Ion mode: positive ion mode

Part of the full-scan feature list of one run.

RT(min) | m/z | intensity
16.14 | 670.621 | 2.3e1
16.14 | 520.484 | 2.1e1
16.14 | 223.993 | 2.0e1
16.14 | 716.673 | 1.7e1
16.14 | 102.087 | 1.4e1
16.14 | 101.508 | 1.1e1
16.15 | 660.631 | 3.8e1
16.15 | 537.520 | 2.4e1
16.15 | 679.675 | 2.0e1
16.15 | 470.464 | 1.3e1
16.15 | 681.693 | 1.2e1
16.15 | 124.086 | 1.0e1
16.16 | 562.523 | 3.9e1
16.16 | 508.486 | 2.9e1
16.16 | 700.669 | 2.1e1
16.16 | 611.607 | 2.0e1
16.16 | 687.663 | 1.6e1
16.17 | 595.598 | 3.4e1
16.17 | 319.304 | 3.2e1
16.17 | 635.626 | 2.7e1
16.17 | 685.639 | 2.5e1
16.17 | 720.727 | 2.4e1
16.17 | 496.488 | 2.3e1
16.17 | 535.505 | 2.1e1
16.17 | 584.506 | 1.8e1
16.17 | 716.194 | 1.0e1
16.17 | 301.156 | 9.1e0
16.17 | 113.967 | 6.1e0
16.18 | 512.524 | 2.8e1
16.18 | 542.554 | 2.5e1
16.18 | 575.523 | 2.1e1
16.18 | 679.675 | 2.0e1
16.18 | 384.345 | 1.2e1
16.19 | 577.549 | 3.0e1
16.19 | 546.508 | 2.9e1
16.19 | 704.670 | 2.4e1
16.19 | 140.995 | 1.8e1
16.19 | 523.488 | 1.6e1
16.19 | 170.095 | 1.6e1
16.19 | 245.885 | 1.6e1
16.19 | 567.555 | 3.9e1
16.19 | 648.647 | 3.9e1
16.19 | 524.514 | 3.7e1
16.19 | 184.992 | 3.5e1
16.19 | 607.586 | 3.5e1
16.19 | 569.586 | 1.8e1
16.19 | 514.524 | 1.5e1
16.19 | 479.429 | 1.0e1
16.19 | 100.968 | 7.1e0
16.19 | 368.298 | 6.1e0
16.20 | 579.559 | 4.1e1
16.20 | 605.580 | 3.2e1
16.20 | 113.020 | 1.4e1
16.20 | 707.700 | 1.3e1
16.20 | 499.488 | 6.1e0
16.21 | 674.651 | 3.5e1
16.21 | 702.681 | 2.9e1
16.21 | 625.631 | 2.5e1
16.21 | 603.573 | 2.4e1
16.21 | 748.754 | 1.5e1
16.21 | 495.467 | 1.5e1
16.21 | 701.650 | 1.3e1
16.22 | 617.571 | 3.2e1
16.22 | 158.975 | 7.1e0
16.23 | 536.513 | 4.3e1
16.23 | 563.532 | 2.7e1
16.23 | 571.490 | 1.5e1
16.23 | 573.518 | 1.3e1
16.23 | 529.570 | 7.3e0
16.23 | 441.320 | 6.8e0
16.24 | 182.194 | 2.7e1
16.24 | 524.504 | 3.9e1
16.24 | 548.520 | 3.7e1
16.24 | 406.332 | 3.1e1
16.24 | 680.703 | 2.2e1
16.24 | 105.962 | 1.2e1
16.25 | 630.598 | 4.0e1
16.25 | 555.573 | 2.0e1
16.25 | 482.456 | 1.7e1
16.25 | 715.189 | 1.6e1
16.25 | 725.652 | 9.2e0
16.26 | 628.571 | 2.9e1
16.26 | 111.521 | 2.1e1
16.26 | 583.601 | 2.0e1
16.26 | 215.128 | 1.7e1
16.26 | 504.450 | 1.1e1
16.27 | 720.714 | 1.4e1
16.27 | 113.017 | 1.2e1
16.28 | 243.887 | 2.7e1
16.28 | 572.521 | 1.9e1
16.28 | 100.012 | 9.1e0
16.29 | 593.574 | 3.6e1
16.29 | 619.589 | 3.1e1
16.29 | 223.994 | 2.0e1
16.29 | 653.574 | 2.0e1
16.29 | 573.506 | 1.8e1
16.29 | 558.491 | 1.7e1
16.29 | 157.092 | 1.2e1
16.30 | 624.630 | 4.3e1
16.30 | 648.630 | 4.1e1
16.30 | 651.651 | 2.8e1
16.30 | 556.574 | 2.2e1
16.30 | 186.983 | 1.4e1
16.30 | 616.577 | 3.3e1
16.30 | 661.638 | 3.2e1
16.30 | 336.332 | 2.4e1
16.31 | 610.617 | 4.2e1
16.31 | 690.669 | 3.6e1
16.31 | 734.679 | 1.4e1
16.31 | 928.233 | 1.4e1
16.32 | 595.593 | 3.8e1
16.32 | 588.550 | 3.3e1
16.32 | 577.552 | 3.0e1
16.32 | 600.548 | 2.5e1
16.32 | 659.602 | 2.5e1
16.32 | 498.498 | 2.2e1
16.32 | 542.566 | 2.1e1
16.32 | 739.674 | 8.1e0
16.33 | 548.511 | 3.6e1
16.33 | 560.521 | 2.8e1
16.33 | 512.513 | 2.7e1
16.33 | 702.658 | 2.6e1
16.33 | 527.532 | 2.0e1
16.33 | 170.099 | 1.7e1
16.33 | 509.471 | 1.6e1
16.33 | 765.682 | 6.1e0
16.34 | 648.652 | 4.1e1
16.34 | 704.684 | 2.9e1
16.34 | 649.635 | 2.7e1
16.34 | 771.712 | 6.1e0
16.35 | 526.536 | 3.3e1
16.35 | 609.600 | 3.3e1
16.35 | 614.577 | 2.9e1
16.35 | 539.532 | 2.7e1
16.35 | 663.654 | 2.6e1
16.35 | 171.152 | 1.4e1
16.35 | 492.437 | 1.5e1
16.36 | 100.510 | 3.0e1
16.36 | 605.576 | 3.0e1
16.36 | 586.544 | 2.1e1
16.36 | 547.492 | 1.9e1
16.36 | 506.468 | 1.8e1
16.36 | 217.110 | 1.4e1
16.36 | 514.518 | 1.1e1
16.37 | 581.567 | 3.9e1
16.37 | 695.709 | 1.3e1
16.39 | 582.597 | 4.1e1
16.39 | 102.131 | 3.4e1
16.39 | 689.676 | 2.0e1
16.39 | 149.025 | 1.3e1
16.39 | 245.884 | 1.0e1
16.40 | 538.539 | 3.2e1
16.40 | 182.193 | 2.9e1
16.40 | 670.623 | 2.2e1
16.40 | 655.597 | 2.0e1
16.40 | 734.734 | 1.5e1
16.40 | 170.092 | 1.2e1
16.40 | 491.414 | 8.1e0
16.41 | 576.537 | 4.0e1
16.41 | 574.530 | 3.0e1
16.41 | 484.487 | 1.6e1
16.41 | 556.572 | 1.5e1
16.41 | 726.670 | 1.1e1
16.41 | 142.993 | 1.0e1
16.41 | 536.514 | 3.3e1
16.41 | 589.548 | 3.2e1
16.41 | 111.525 | 1.6e1
16.41 | 709.642 | 1.3e1
16.42 | 636.631 | 4.3e1
16.42 | 623.608 | 3.2e1
16.42 | 603.547 | 2.6e1
16.42 | 730.716 | 1.6e1
16.42 | 182.965 | 1.6e1
16.42 | 105.959 | 1.5e1
16.43 | 612.188 | 4.3e1
16.43 | 621.605 | 3.1e1
16.43 | 103.960 | 2.4e1
16.43 | 700.667 | 2.3e1
16.43 | 149.029 | 1.9e1
16.43 | 586.522 | 1.6e1
16.43 | 717.663 | 1.6e1
16.43 | 614.178 | 9.1e0
16.44 | 581.578 | 3.3e1
16.44 | 588.548 | 3.0e1
16.44 | 732.696 | 2.0e1
16.44 | 494.462 | 1.8e1
16.44 | 629.585 | 1.5e1
16.45 | 610.615 | 4.2e1
16.45 | 676.674 | 4.1e1
16.45 | 701.638 | 1.6e1
16.45 | 599.521 | 1.4e1
16.45 | 725.662 | 1.1e1
16.46 | 576.551 | 4.2e1
16.46 | 658.629 | 2.6e1
16.46 | 677.662 | 2.5e1
16.46 | 645.601 | 2.5e1
16.46 | 718.703 | 2.2e1
16.46 | 519.449 | 2.0e1
16.46 | 391.287 | 1.8e1
16.46 | 136.024 | 1.1e1
16.46 | 602.561 | 3.7e1
16.46 | 579.552 | 3.3e1
16.46 | 615.539 | 2.4e1
16.46 | 639.196 | 1.7e1
16.46 | 703.682 | 1.7e1
16.46 | 715.199 | 1.5e1
16.46 | 724.723 | 1.0e1
16.46 | 756.722 | 9.1e0
16.46 | 186.983 | 9.1e0
16.47 | 547.489 | 1.7e1
16.47 | 498.491 | 1.5e1
16.48 | 552.556 | 4.2e1
16.48 | 540.552 | 3.7e1
16.49 | 582.589 | 4.2e1
16.49 | 616.569 | 3.9e1
16.49 | 562.519 | 3.6e1
16.49 | 630.588 | 3.4e1
16.49 | 678.678 | 3.3e1
16.49 | 697.630 | 1.2e1
16.49 | 392.330 | 6.1e0
16.49 | 185.120 | 6.1e0
16.50 | 638.644 | 3.9e1
16.50 | 682.659 | 1.6e1
16.50 | 129.993 | 1.1e1
16.51 | 508.482 | 2.3e1
16.51 | 611.621 | 2.1e1
16.51 | 493.430 | 1.3e1
16.52 | 633.597 | 3.3e1
16.52 | 136.028 | 1.4e1
16.52 | 577.544 | 2.8e1
16.52 | 184.991 | 2.6e1
16.52 | 512.513 | 2.6e1
16.52 | 520.482 | 2.4e1
16.52 | 102.089 | 1.8e1
16.52 | 531.448 | 1.5e1
16.52 | 250.190 | 9.3e0
16.53 | 536.527 | 3.2e1
16.53 | 535.506 | 2.3e1
16.53 | 537.508 | 2.2e1
16.53 | 546.503 | 2.1e1
16.53 | 569.586 | 2.0e1
16.53 | 111.521 | 1.0e1
16.54 | 604.571 | 4.2e1
16.54 | 565.545 | 3.4e1
16.54 | 617.564 | 2.5e1
16.54 | 498.502 | 2.0e1
16.54 | 339.345 | 1.6e1
16.54 | 170.100 | 1.3e1
16.55 | 564.538 | 4.1e1
16.55 | 560.524 | 3.2e1
16.55 | 652.634 | 3.0e1
16.55 | 124.091 | 1.5e1
16.55 | 497.488 | 1.3e1
16.56 | 575.527 | 2.9e1
16.56 | 591.544 | 2.8e1
16.56 | 673.626 | 2.7e1
16.56 | 574.529 | 2.3e1
16.56 | 684.621 | 2.3e1
16.57 | 567.566 | 3.3e1
16.57 | 644.609 | 2.9e1
16.57 | 589.557 | 2.8e1
16.57 | 643.590 | 2.8e1
16.57 | 562.529 | 2.4e1
16.57 | 522.495 | 2.3e1
16.57 | 543.454 | 1.2e1
16.57 | 136.023 | 1.1e1
16.57 | 359.232 | 9.5e0
16.57 | 245.880 | 8.4e0
16.58 | 566.558 | 4.2e1
16.58 | 605.570 | 3.1e1
16.58 | 631.589 | 2.4e1
16.59 | 609.602 | 3.5e1
16.59 | 619.591 | 3.4e1
16.59 | 182.191 | 2.9e1
16.59 | 688.670 | 2.4e1
16.60 | 632.606 | 3.8e1
16.60 | 143.958 | 1.2e1
16.60 | 575.418 | 1.0e1
16.60 | 754.738 | 9.1e0
16.60 | 739.682 | 8.1e0
16.61 | 648.634 | 4.4e1
16.61 | 616.573 | 4.0e1
16.61 | 588.540 | 2.7e1
16.61 | 547.499 | 2.0e1
16.61 | 521.487 | 1.3e1
16.61 | 129.990 | 1.3e1
16.61 | 529.435 | 1.0e1
16.61 | 639.535 | 9.1e0
16.61 | 491.424 | 8.1e0
16.61 | 762.696 | 8.1e0
16.62 | 536.508 | 3.7e1
16.62 | 522.501 | 2.4e1
16.62 | 691.672 | 2.1e1
16.62 | 611.179 | 1.1e1
16.62 | 140.995 | 9.0e0
16.63 | 624.644 | 3.8e1
16.63 | 644.596 | 3.5e1
16.63 | 510.500 | 2.9e1
16.63 | 559.484 | 2.2e1
16.63 | 105.958 | 1.4e1
16.63 | 540.532 | 3.4e1
16.63 | 589.535 | 2.7e1
16.63 | 613.540 | 1.5e1
16.63 | 184.986 | 1.3e1
16.63 | 149.936 | 1.0e1
16.64 | 620.610 | 4.2e1
16.64 | 550.526 | 3.7e1
16.64 | 593.573 | 3.6e1
16.64 | 554.565 | 3.3e1
16.64 | 542.543 | 1.7e1
16.64 | 141.968 | 1.1e1
16.64 | 523.497 | 1.1e1
16.64 | 928.228 | 1.0e1
16.64 | 517.442 | 9.1e0
16.64 | 435.372 | 6.1e0
16.65 | 261.151 | 2.4e1
16.65 | 548.504 | 2.4e1
16.66 | 618.589 | 4.2e1
16.66 | 549.516 | 2.1e1
16.66 | 643.579 | 1.9e1
16.66 | 143.961 | 1.3e1
16.66 | 738.666 | 1.0e1
16.66 | 142.094 | 8.1e0
16.67 | 564.542 | 3.4e1
16.67 | 630.587 | 3.1e1
16.67 | 534.499 | 2.9e1
16.67 | 674.639 | 2.1e1
16.68 | 562.528 | 3.4e1
16.68 | 647.621 | 3.1e1
16.68 | 658.609 | 3.0e1
16.68 | 677.656 | 2.6e1
16.68 | 100.515 | 1.1e1
16.68 | 105.951 | 7.1e0
16.68 | 578.570 | 4.2e1
16.68 | 604.566 | 3.4e1
16.68 | 662.648 | 3.0e1
16.68 | 783.564 | 3.0e1
16.68 | 621.612 | 2.7e1
16.68 | 660.622 | 2.4e1
16.69 | 604.577 | 3.5e1
16.69 | 591.553 | 2.9e1
16.69 | 626.538 | 1.8e1
16.69 | 625.632 | 1.6e1
16.69 | 559.491 | 1.5e1
16.69 | 443.341 | 1.4e1
16.69 | 100.510 | 7.1e0
16.69 | 794.752 | 6.1e0
16.70 | 631.582 | 3.0e1
16.70 | 217.106 | 1.7e1
16.70 | 724.705 | 1.5e1
16.71 | 632.600 | 4.2e1
16.71 | 701.656 | 1.5e1
16.72 | 554.548 | 3.6e1
16.72 | 182.195 | 3.5e1
16.72 | 551.526 | 2.4e1
16.72 | 586.520 | 1.8e1
16.72 | 507.468 | 9.1e0
16.73 | 641.577 | 2.3e1
16.73 | 689.658 | 2.1e1
16.73 | 530.464 | 1.4e1
16.74 | 623.619 | 3.4e1
16.74 | 525.514 | 2.1e1
16.74 | 415.284 | 1.8e1
16.74 | 250.184 | 1.4e1
16.74 | 105.957 | 1.0e1
16.74 | 538.532 | 4.3e1
16.74 | 552.545 | 3.7e1
16.74 | 605.568 | 3.6e1
16.74 | 706.696 | 2.5e1
16.74 | 732.722 | 1.8e1
16.74 | 751.686 | 1.7e1
16.74 | 697.613 | 1.5e1
16.74 | 555.562 | 1.4e1
16.74 | 422.366 | 8.1e0
16.75 | 562.525 | 3.4e1
16.75 | 563.536 | 2.5e1
16.75 | 512.509 | 2.1e1
16.75 | 714.669 | 1.6e1
16.75 | 468.448 | 1.2e1
16.75 | 124.088 | 1.1e1
16.75 | 339.354 | 9.1e0
16.76 | 614.564 | 2.5e1
16.76 | 627.559 | 2.1e1
16.77 | 534.485 | 2.6e1
16.77 | 597.602 | 2.2e1
16.77 | 487.364 | 1.8e1
16.77 | 720.735 | 1.1e1
16.77 | 497.476 | 1.1e1
16.77 | 543.488 | 8.8e0
16.78 | 618.593 | 4.3e1
16.78 | 674.647 | 3.2e1
16.78 | 522.491 | 3.0e1
16.78 | 524.513 | 2.8e1
16.78 | 642.595 | 2.6e1
16.78 | 560.518 | 2.2e1
16.78 | 685.627 | 2.0e1
16.79 | 602.547 | 3.3e1
16.79 | 652.676 | 3.2e1
16.79 | 273.171 | 3.0e1
16.79 | 574.528 | 2.8e1
